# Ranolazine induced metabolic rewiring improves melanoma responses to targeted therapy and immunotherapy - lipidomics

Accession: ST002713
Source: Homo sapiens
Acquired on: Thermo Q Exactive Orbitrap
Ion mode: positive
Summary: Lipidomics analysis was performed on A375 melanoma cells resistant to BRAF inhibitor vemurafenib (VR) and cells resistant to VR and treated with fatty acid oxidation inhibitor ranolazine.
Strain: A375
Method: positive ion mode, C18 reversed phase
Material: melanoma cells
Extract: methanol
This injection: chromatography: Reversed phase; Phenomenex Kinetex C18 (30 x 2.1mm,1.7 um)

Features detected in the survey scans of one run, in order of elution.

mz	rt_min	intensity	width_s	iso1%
419.3155	1.60	2.2e4	34	-
369.2642	1.60	2.2e4	7	-
181.1590	1.60	2.2e4	13	-
211.1443	1.60	2.0e4	7	-
341.1585	1.60	2.0e4	8	-
284.2953	1.60	2.0e4	10	-
570.4583	1.62	2.3e5	8	27
271.1908	1.62	2.1e5	7	-
427.2676	1.62	1.9e5	10	19
445.1950	1.62	8.9e4	5	-
341.2094	1.62	8.6e4	5	-
287.1858	1.62	6.0e4	5	-
443.2410	1.62	5.8e4	13	-
299.1859	1.62	4.7e4	17	-
463.3383	1.62	4.4e4	12	-
455.3855	1.62	3.3e4	35	-
132.1334	1.62	3.1e4	50	-
165.1277	1.62	2.8e4	78	-
381.2631	1.62	2.7e4	10	-
210.0846	1.62	2.6e4	74	-
311.2222	1.62	2.4e4	60	-
316.2125	1.62	2.3e4	72	-
257.1751	1.65	2.0e5	7	-
243.1596	1.65	1.7e5	7	-
259.1546	1.65	5.4e4	7	-
510.3568	1.65	5.2e4	7	-
371.2798	1.65	4.7e4	13	-
183.1383	1.65	3.2e4	81	-
153.1277	1.65	2.3e4	72	-
457.2555	1.65	2.2e4	12	-
526.4323	1.67	3.2e5	8	32
336.3266	1.67	2.6e5	5	-
360.3630	1.67	2.3e5	7	29
229.1439	1.67	1.8e5	7	-
412.3906	1.67	9.8e4	5	-
245.1388	1.67	5.5e4	5	-
267.2323	1.67	3.3e4	66	-
161.1328	1.67	2.7e4	61	-
267.1959	1.67	2.3e4	77	-
185.1540	1.67	2.3e4	78	-
297.2795	1.67	2.2e4	13	-
210.1208	1.67	2.0e4	13	-
438.2988	1.69	3.7e5	5	28
506.3616	1.69	6.7e4	8	-
297.0830	1.69	6.3e4	14	-
463.1314	1.69	6.3e4	5	-
251.0472	1.69	5.5e4	22	-
139.1232	1.69	4.7e4	83	-
344.2436	1.69	3.2e4	77	-
760.5821	1.69	3.1e4	9	-
211.1696	1.69	2.7e4	81	-
458.3119	1.69	2.4e4	13	-
438.3798	1.71	3.5e5	8	24
219.0908	1.71	4.4e4	64	-
494.3614	1.71	3.1e4	5	-
149.1328	1.71	2.9e4	64	-
163.1484	1.71	2.4e4	56	-
230.1755	1.71	2.4e4	7	-
394.3536	1.73	1.8e5	7	-
377.3268	1.73	1.6e5	7	-
672.5262	1.73	7.8e4	5	-
410.3748	1.73	7.5e4	8	-
352.3215	1.73	7.1e4	8	-
399.3092	1.73	4.6e4	9	-
250.0867	1.73	4.1e4	12	-
311.2585	1.73	2.2e4	9	-
219.2112	1.73	2.2e4	9	-
210.1131	1.73	2.2e4	8	-
565.4235	1.73	2.1e4	12	-
543.3444	1.75	3.4e5	4	35
464.3146	1.75	1.4e5	5	-
628.5006	1.75	1.3e5	7	-
485.2901	1.75	1.2e5	7	-
151.0756	1.75	2.7e4	81	-
416.3013	1.75	2.5e4	14	-
369.2277	1.75	2.4e4	9	-
485.3594	1.75	2.0e4	12	-
584.4739	1.78	2.4e5	5	32
299.2587	1.78	1.5e5	18	-
339.2514	1.78	1.1e5	4	-
317.2692	1.78	5.7e4	4	-
401.2654	1.78	5.4e4	36	-
307.2636	1.78	2.9e4	43	-
309.2065	1.78	2.9e4	79	-
199.0969	1.78	2.9e4	78	-
461.3598	1.78	2.5e4	9	-
192.0740	1.78	2.2e4	7	-
358.2223	1.78	2.2e4	8	-
321.2790	1.78	2.0e4	12	-
540.4479	1.80	3.0e5	7	34
561.3763	1.80	2.6e4	12	-
215.1646	1.80	2.6e4	21	-
456.4049	1.80	2.4e4	9	-
488.3228	1.80	2.3e4	31	-
758.2228	1.80	2.3e4	12	-
428.3735	1.80	2.2e4	8	-
460.3273	1.80	2.1e4	12	-
436.3560	1.82	3.4e5	4	28
387.3112	1.82	3.2e5	7	-
312.3628	1.82	5.6e4	8	-
132.1438	1.82	3.8e4	25	-
149.0964	1.82	2.8e4	81	-
395.3165	1.82	2.5e4	12	-
234.1342	1.82	2.3e4	12	-
139.0949	1.84	4.3e4	79	-
178.1230	1.84	4.1e4	85	-
429.2606	1.84	3.6e4	51	-
446.3119	1.84	3.1e4	43	-
402.2857	1.84	3.0e4	39	-
452.3954	1.86	3.2e5	6	29
388.2697	1.86	3.5e4	42	-
132.1430	1.86	3.2e4	33	-
432.2964	1.86	2.9e4	51	-
166.0866	1.86	2.7e4	79	-
360.2385	1.86	2.6e4	14	-
408.3689	1.89	1.8e5	5	-
391.3426	1.89	1.4e5	5	-
642.5155	1.89	1.0e5	8	-
256.2637	1.91	2.6e5	19	-
598.4884	1.91	2.2e5	5	-
543.3444	1.91	1.9e5	6	-
412.3903	1.91	1.6e5	14	-
311.2949	1.91	1.4e5	73	-
430.3894	1.91	1.3e5	14	-
477.2814	1.91	1.2e5	55	-
297.2427	1.91	9.2e4	112	-
455.2976	1.91	7.2e4	8	-
573.3402	1.91	7.1e4	16	-
237.2215	1.91	7.0e4	9	-
421.3682	1.91	6.7e4	13	-
337.1625	1.91	6.4e4	27	-
253.2165	1.91	6.3e4	93	-
535.3593	1.91	4.8e4	19	-
159.7421	1.93	3.8e5	5	-
394.2226	1.93	3.7e5	53	-
142.4259	1.93	3.4e5	4	-
413.2758	1.93	3.1e5	6	-
554.4625	1.93	3.0e5	5	27
685.5777	1.93	2.9e5	4	-
298.2743	1.93	2.6e5	4	-
125.5988	1.93	2.5e5	4	-
762.5040	1.93	2.4e5	6	54
797.4851	1.93	2.1e5	5	-
264.2729	1.93	2.1e5	13	-
389.3378	1.93	1.7e5	8	-
759.5298	1.93	1.7e5	5	-
427.3039	1.93	1.7e5	6	-
746.5259	1.93	1.7e5	4	-
781.5081	1.93	1.5e5	5	-
277.2850	1.93	1.4e5	6	-
255.2321	1.93	1.4e5	104	-
290.2694	1.93	1.4e5	8	-
191.1068	1.93	1.2e5	57	-
475.2662	1.93	1.0e5	46	-
445.2551	1.93	9.6e4	46	-
288.2538	1.93	9.3e4	109	-
354.3361	1.93	9.2e4	11	-
399.1995	1.93	9.1e4	34	-
376.3194	1.93	9.1e4	5	-
137.1326	1.93	9.0e4	6	-
403.1942	1.93	9.0e4	30	-
151.1483	1.93	8.7e4	14	-
281.2478	1.93	8.7e4	68	-
591.3496	1.93	8.1e4	15	-
455.2262	1.93	8.1e4	11	-
466.2601	1.93	8.1e4	14	-
709.5397	1.93	7.8e4	9	-
495.3288	1.93	7.5e4	47	-
381.1893	1.93	7.4e4	35	-
377.2159	1.93	7.2e4	41	-
443.2761	1.93	7.0e4	55	-
381.1672	1.93	6.9e4	23	-
499.4112	1.93	6.7e4	9	-
351.2157	1.93	6.7e4	21	-
383.3159	1.93	6.7e4	6	-
425.2157	1.93	6.6e4	25	-
455.2614	1.93	6.5e4	30	-
355.1739	1.93	6.4e4	32	-
567.3489	1.93	6.4e4	32	-
135.0807	1.93	6.1e4	41	-
223.1696	1.93	6.0e4	90	-
395.1682	1.93	5.7e4	15	-
439.2319	1.93	5.5e4	29	-
457.3507	1.93	5.1e4	8	-
433.2910	1.93	5.0e4	19	-
187.0968	1.93	4.9e4	33	-
509.3455	1.93	4.6e4	9	-
212.1286	1.93	4.5e4	73	-
527.3175	1.93	4.4e4	6	-
388.3941	1.95	3.2e5	5	-
436.2709	1.95	1.7e5	39	-
194.1179	1.95	1.3e5	118	-
517.3137	1.95	1.2e5	48	-
535.3238	1.95	9.4e4	49	-
545.3446	1.95	7.6e4	20	-
489.3176	1.95	7.0e4	47	-
529.3143	1.95	6.9e4	16	-
411.1999	1.95	6.7e4	29	-
228.2325	1.95	6.5e4	126	-
359.1683	1.95	6.3e4	23	-
379.3216	1.95	6.3e4	15	-
595.3807	1.95	5.7e4	11	-
457.2916	1.95	5.6e4	18	-
320.2073	1.95	5.5e4	42	-
351.3266	1.95	5.5e4	14	-
321.2410	1.95	5.3e4	23	-
415.1946	1.95	5.2e4	10	-
437.2511	1.95	5.1e4	23	-
225.1125	1.95	4.8e4	9	-
525.3023	1.95	4.8e4	10	-
309.2794	1.95	4.6e4	45	-
205.1226	1.95	4.5e4	9	-
365.2667	1.95	4.4e4	9	-
554.1767	1.97	3.3e5	4	46
510.4371	1.97	2.8e5	5	-
429.2514	1.97	2.1e5	13	28
745.6119	1.97	2.0e5	13	38
447.2707	1.97	1.4e5	41	-
451.2655	1.97	1.3e5	41	-
547.3239	1.97	9.5e4	47	-
295.1154	1.97	8.5e4	33	-
225.1487	1.97	7.9e4	46	-
392.2281	1.97	7.2e4	52	-
459.3066	1.97	6.8e4	50	-
461.2502	1.97	6.4e4	42	-
483.2724	1.97	6.2e4	24	-
445.2331	1.97	5.9e4	19	-
228.1598	1.97	5.6e4	125	-
335.2213	1.97	5.5e4	10	-
171.1382	1.97	5.4e4	40	-
255.1227	1.97	4.9e4	11	-
265.1802	1.97	4.9e4	15	-
383.1689	1.97	4.8e4	13	-
591.3850	1.97	4.4e4	10	-
332.2077	1.97	4.4e4	14	-
466.4109	1.99	2.6e5	4	-
343.1737	1.99	7.2e4	35	-
187.1444	1.99	7.1e4	138	-
519.2934	1.99	6.1e4	47	-
267.1207	1.99	5.3e4	18	-
377.2289	2.01	1.3e5	47	-
473.2262	2.01	1.3e5	13	-
389.2285	2.01	1.3e5	49	-
387.1996	2.01	8.3e4	32	-
437.2867	2.01	7.2e4	47	-
521.3445	2.01	6.6e4	48	-
323.1469	2.01	6.3e4	24	-
297.1313	2.01	6.1e4	30	-
345.2025	2.01	5.9e4	35	-
435.2703	2.03	3.7e5	18	-
339.2899	2.03	3.0e5	6	-
265.2530	2.03	2.3e5	6	-
438.2442	2.03	1.5e5	16	-
491.2971	2.03	1.5e5	51	-
479.2972	2.03	1.4e5	51	-
423.2706	2.03	1.2e5	49	-
374.3271	2.03	1.2e5	5	-
505.3126	2.03	9.9e4	47	-
453.2814	2.03	8.3e4	38	-
513.3016	2.03	8.1e4	35	-
163.0756	2.03	7.9e4	131	-
283.1157	2.03	7.1e4	23	-
265.1438	2.03	7.0e4	90	-
419.2758	2.03	7.0e4	56	-
304.1756	2.03	6.9e4	48	-
383.2053	2.03	6.1e4	37	-
309.1310	2.03	6.1e4	28	-
452.2853	2.03	5.6e4	6	-
355.2854	2.03	5.3e4	22	-
393.2231	2.03	5.3e4	20	-
569.4894	2.03	5.2e4	14	-
465.3186	2.03	5.2e4	15	-
299.1485	2.03	5.1e4	34	-
481.2772	2.03	4.6e4	5	-
613.5157	2.03	4.4e4	8	-
511.4484	2.03	4.2e4	6	-
166.0865	2.03	4.1e4	15	-
250.1442	2.03	4.1e4	8	-
327.2900	2.05	2.8e5	4	-
439.2664	2.05	1.7e5	43	-
539.4792	2.05	1.3e5	13	-
645.4135	2.05	1.2e5	8	-
329.1575	2.05	1.1e5	38	-
209.1539	2.05	9.9e4	114	-
417.3370	2.05	8.8e4	16	-
423.3842	2.05	8.4e4	23	-
375.2489	2.05	8.0e4	15	-
551.3546	2.05	7.2e4	46	-
253.1801	2.05	6.7e4	23	-
295.1531	2.05	6.5e4	37	-
175.1120	2.05	6.4e4	47	-
302.1966	2.05	6.3e4	42	-
271.1541	2.05	5.9e4	47	-
385.2212	2.05	5.1e4	14	-
527.4431	2.05	5.1e4	9	-
239.0892	2.05	5.0e4	10	-
345.1902	2.05	4.9e4	24	-
427.2314	2.05	4.9e4	15	-
432.2594	2.05	4.6e4	27	-
285.1319	2.05	4.3e4	20	-
281.0997	2.05	4.1e4	6	-
555.3477	2.05	3.9e4	5	-
457.2410	2.07	9.7e4	23	-
369.1892	2.07	6.5e4	33	-
325.1630	2.07	6.5e4	34	-
401.2157	2.07	6.1e4	21	-
339.1796	2.07	5.8e4	38	-
345.1526	2.07	5.5e4	15	-
309.1696	2.07	5.2e4	37	-
455.3351	2.09	2.6e5	5	-
459.2703	2.09	1.4e5	44	-
363.2528	2.09	1.3e5	14	-
531.3290	2.09	8.8e4	49	-
341.1582	2.09	8.5e4	38	-
391.2441	2.09	8.2e4	48	-
340.3945	2.09	8.2e4	11	-
385.2348	2.09	6.4e4	5	-
411.2252	2.09	6.4e4	15	-
359.2181	2.09	5.7e4	68	-
228.1962	2.12	3.7e5	5	-
408.3084	2.12	1.3e5	13	-
244.1911	2.12	1.2e5	4	-
399.3265	2.12	8.0e4	10	-
271.2271	2.12	6.6e4	39	-
373.2336	2.12	5.8e4	11	-
211.1695	2.12	5.0e4	16	-
284.2951	2.14	2.2e5	9	-
719.5606	2.16	2.6e5	9	-
1023.6520	2.16	1.0e5	13	54
729.4331	2.16	1.0e5	9	-
419.2402	2.16	9.5e4	52	-
393.2982	2.16	7.7e4	9	-
239.1644	2.16	6.4e4	53	-
131.1182	2.16	5.0e4	55	-
447.3820	2.16	4.9e4	9	-
746.5955	2.18	3.8e5	5	-
134.4864	2.18	3.0e5	4	-
221.2225	2.18	2.8e5	20	-
395.3890	2.18	2.5e5	8	29
763.5661	2.18	2.1e5	6	42
417.3686	2.18	1.8e5	8	-
277.2851	2.18	1.8e5	15	-
818.5662	2.18	1.3e5	5	-
283.2635	2.18	1.2e5	68	-
741.6407	2.18	1.1e5	5	-
441.3084	2.18	9.0e4	10	-
714.6057	2.18	8.4e4	8	-
195.1020	2.18	8.1e4	70	-
177.1276	2.18	7.9e4	54	-
367.3365	2.18	7.6e4	20	-
605.3656	2.18	7.1e4	29	-
441.2248	2.18	6.8e4	23	-
393.3723	2.18	6.1e4	9	-
199.1332	2.18	5.8e4	93	-
553.4949	2.18	5.7e4	6	-
213.1852	2.18	5.3e4	53	-
221.1540	2.18	5.0e4	58	-
265.2166	2.18	4.8e4	8	-
332.2073	2.18	4.6e4	6	-
467.2618	2.20	7.7e4	34	-
565.3340	2.20	7.6e4	46	-
310.3107	2.20	7.2e4	5	-
395.2264	2.20	7.0e4	41	-
982.6251	2.20	6.1e4	6	-
775.5701	2.20	5.7e4	8	-
281.1749	2.20	5.5e4	33	-
197.1539	2.20	5.2e4	33	-
415.1941	2.20	5.1e4	10	-
199.1695	2.20	5.0e4	18	-
151.0755	2.20	5.0e4	5	-
369.1528	2.20	4.8e4	8	-
355.2116	2.20	4.3e4	13	-
365.1952	2.20	4.2e4	13	-
515.2989	2.20	4.1e4	16	-
463.3013	2.22	2.1e5	19	31
378.2122	2.22	1.2e5	56	-
399.1779	2.22	8.7e4	32	-
213.1124	2.22	8.0e4	51	-
241.1436	2.22	7.5e4	53	-
397.1844	2.22	7.2e4	30	-
339.1424	2.22	6.4e4	30	-
203.1131	2.22	5.4e4	16	-
255.1958	2.22	5.3e4	102	-
260.1495	2.22	4.9e4	20	-
466.2758	2.24	1.4e5	14	-
407.3143	2.24	7.5e4	5	-
403.2797	2.24	6.3e4	15	-
1007.6573	2.26	1.2e5	8	80
966.6317	2.26	7.1e4	6	-
501.2571	2.26	5.2e4	8	-
473.3255	2.29	1.7e5	5	-
383.3309	2.29	1.4e5	35	-
729.4688	2.29	1.2e5	6	-
473.2864	2.29	1.1e5	51	-
255.1593	2.29	7.8e4	57	-
151.1119	2.29	7.4e4	56	-
407.2392	2.29	6.2e4	28	-
515.3338	2.29	6.1e4	51	-
493.2766	2.29	5.7e4	25	-
287.1483	2.29	4.2e4	23	-
